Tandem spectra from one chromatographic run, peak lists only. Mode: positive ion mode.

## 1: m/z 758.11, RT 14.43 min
    213.1748 [28]
    231.1398 [52]
    239.1797 [46]
    257.1645 [56]
    272.1875 [34]
    281.1713 [28]
    303.1994 [27]
    305.2589 [999]
    307.3234 [44]
    317.1054 [26]
    331.2328 [391]
    341.1309 [32]
    429.0885 [42]
    443.4037 [32]
    467.2001 [25]
    469.3254 [81]
    487.4167 [107]
    561.3875 [167]
    563.9831 [46]
    579.3005 [901]
    637.6796 [26]
    696.2098 [38]
    722.6188 [28]
    723.3720 [196]
    734.6954 [40]
    739.4190 [30]
    740.3251 [64]
    741.2504 [68]

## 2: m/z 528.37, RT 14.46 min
    182.1353 [17]
    198.1261 [97]
    199.1525 [19]
    315.1525 [58]
    316.2311 [35]
    329.2180 [41]
    330.2393 [22]
    331.2409 [128]
    332.2991 [28]
    341.2058 [31]
    342.1783 [19]
    343.1349 [38]
    344.2180 [17]
    355.2309 [75]
    356.2281 [110]
    357.2322 [39]
    371.2547 [861]
    372.3439 [245]
    457.2654 [25]
    472.2144 [371]
    473.3481 [136]
    498.2930 [338]
    499.2625 [164]
    510.3257 [94]
    511.3693 [31]
    512.3301 [221]
    513.3102 [999]
    514.3870 [324]

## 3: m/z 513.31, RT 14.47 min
    183.2007 [11]
    184.0903 [30]
    198.0231 [24]
    313.2035 [11]
    315.2522 [38]
    316.2595 [51]
    329.3198 [115]
    330.2476 [34]
    341.2801 [27]
    342.6688 [45]
    343.3227 [89]
    344.2250 [20]
    355.1579 [97]
    356.1161 [30]
    357.2285 [30]
    456.2754 [50]
    457.4093 [70]
    458.2464 [14]
    470.2323 [13]
    471.2465 [18]
    482.3270 [32]
    483.1913 [23]
    484.1926 [16]
    497.1779 [301]
    498.2393 [999]
    499.3343 [378]

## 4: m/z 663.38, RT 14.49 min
    495.1523 [37]
    544.1470 [11]
    551.2175 [351]
    552.2996 [51]
    575.2706 [27]
    576.2436 [13]
    607.2828 [999]
    608.3722 [105]
    630.1464 [38]
    631.1173 [23]
    634.3289 [10]

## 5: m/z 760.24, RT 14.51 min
    213.1086 [40]
    229.1696 [50]
    231.2429 [64]
    241.2347 [52]
    305.1613 [665]
    306.2690 [213]
    307.1765 [83]
    331.2040 [207]
    332.1216 [97]
    333.2014 [629]
    335.1751 [100]
    471.3647 [84]
    488.2740 [55]
    489.4568 [142]
    562.3345 [64]
    563.3388 [145]
    579.3690 [200]
    580.5253 [447]
    581.3484 [999]
    639.7851 [124]
    640.7857 [37]
    723.3556 [76]
    724.5156 [123]
    725.3495 [190]
    740.8914 [91]
    741.8902 [65]
    742.9645 [91]
    758.6116 [70]

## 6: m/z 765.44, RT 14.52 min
    305.2372 [15]
    309.2699 [11]
    336.2377 [13]
    337.2379 [39]
    489.2330 [999]
    490.2259 [346]
    491.2894 [40]
    515.3401 [25]
    516.3076 [53]
    517.2517 [453]
    518.3096 [100]
    567.5172 [16]
    584.6446 [15]
    585.5205 [76]
    586.4996 [30]
    641.7665 [15]
    664.2524 [13]
    665.4729 [11]
    733.2687 [11]
    746.2535 [22]
    747.3140 [31]
    748.2653 [16]

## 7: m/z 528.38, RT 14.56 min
    182.1409 [18]
    198.1296 [155]
    199.0316 [18]
    315.1895 [65]
    316.2321 [38]
    328.1910 [27]
    329.1631 [83]
    330.3048 [22]
    331.2286 [153]
    332.2444 [41]
    341.2230 [38]
    343.1449 [54]
    344.2307 [19]
    355.1638 [79]
    356.2174 [137]
    357.2927 [39]
    371.2129 [987]
    372.2811 [239]
    457.2789 [26]
    472.2216 [364]
    473.2953 [166]
    498.2437 [425]
    499.2562 [179]
    510.2553 [123]
    511.5046 [58]
    512.3887 [282]
    513.3158 [999]
    514.2931 [402]

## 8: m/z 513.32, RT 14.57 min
    171.1173 [29]
    182.1193 [33]
    184.0578 [11]
    198.1434 [30]
    315.1703 [57]
    316.1666 [43]
    327.0939 [12]
    329.2392 [94]
    330.3620 [22]
    340.1589 [12]
    341.2077 [35]
    342.2351 [17]
    343.3128 [100]
    344.2400 [37]
    355.2534 [106]
    356.2368 [31]
    357.1740 [13]
    456.3175 [45]
    457.2776 [54]
    458.3362 [22]
    482.3623 [44]
    483.3092 [22]
    484.3171 [32]
    485.2786 [13]
    496.3183 [26]
    497.2632 [314]
    498.2684 [999]
    499.2907 [376]

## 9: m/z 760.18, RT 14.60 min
    231.1500 [91]
    241.2104 [79]
    305.1354 [675]
    306.1938 [194]
    307.2711 [67]
    331.1936 [227]
    332.2499 [87]
    333.2017 [663]
    335.4070 [39]
    379.2581 [43]
    467.2448 [60]
    471.4398 [46]
    489.3134 [146]
    497.2704 [43]
    562.4913 [74]
    563.4576 [134]
    579.3745 [229]
    580.3992 [405]
    581.3246 [999]
    639.8572 [120]
    640.7551 [36]
    723.2410 [64]
    724.3320 [131]
    725.3105 [180]
    740.5368 [55]
    741.2701 [52]
    742.3055 [68]
    743.1966 [85]

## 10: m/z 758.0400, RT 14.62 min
    215.0667 [39]
    239.1425 [69]
    257.2066 [122]
    272.1091 [62]
    281.0389 [42]
    303.2870 [45]
    305.1845 [999]
    309.3409 [49]
    331.1837 [451]
    333.0574 [44]
    387.2172 [48]
    399.2776 [35]
    429.0416 [40]
    441.8011 [69]
    487.3815 [88]
    561.3998 [214]
    563.7829 [79]
    578.4191 [63]
    579.3688 [967]
    705.4019 [34]
    712.0687 [42]
    714.5339 [64]
    721.2021 [42]
    722.6826 [42]
    723.3932 [271]
    739.3810 [102]
    740.3409 [44]
    741.2613 [143]

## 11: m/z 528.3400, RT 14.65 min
    198.1148 [128]
    199.0405 [25]
    315.2088 [55]
    316.2387 [24]
    328.2509 [25]
    329.1926 [60]
    330.2237 [16]
    331.2120 [116]
    332.2526 [30]
    341.2866 [26]
    342.2767 [24]
    343.2394 [51]
    355.1487 [61]
    356.1856 [128]
    357.1976 [47]
    371.2332 [937]
    372.3049 [244]
    457.2054 [31]
    471.4880 [24]
    472.2422 [342]
    473.3095 [145]
    498.2709 [364]
    499.3187 [138]
    510.1755 [164]
    511.2902 [47]
    512.3311 [212]
    513.3129 [999]
    514.3113 [359]

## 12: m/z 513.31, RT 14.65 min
    182.1459 [23]
    184.1504 [40]
    198.1857 [27]
    210.1391 [11]
    315.1594 [55]
    316.1732 [37]
    329.1452 [99]
    330.2582 [29]
    341.2114 [25]
    342.2282 [25]
    343.2076 [60]
    344.2565 [23]
    355.1675 [120]
    356.2730 [41]
    357.2549 [43]
    456.2169 [27]
    457.3027 [67]
    470.2581 [27]
    471.1594 [25]
    482.2913 [39]
    483.4301 [52]
    496.4044 [74]
    497.1685 [327]
    498.2811 [999]
    499.2980 [388]

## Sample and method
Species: Ostreococcus marinus
Mass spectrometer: LTQ XL
Preparation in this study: Total lipid extracts of phytoplankton cultures analysed by LC-MS on an LTQ XL in positive ion mode.
Run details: method: LTQ XL, positive mode; extract: total lipid extract
Dataset: Eukaryotic marine phytoplankton cultures total lipid extracts positive mode
Keywords: intact polar lipids, eukaryotic marine phytoplankton, phytoplankton cultures, lipids
MassIVE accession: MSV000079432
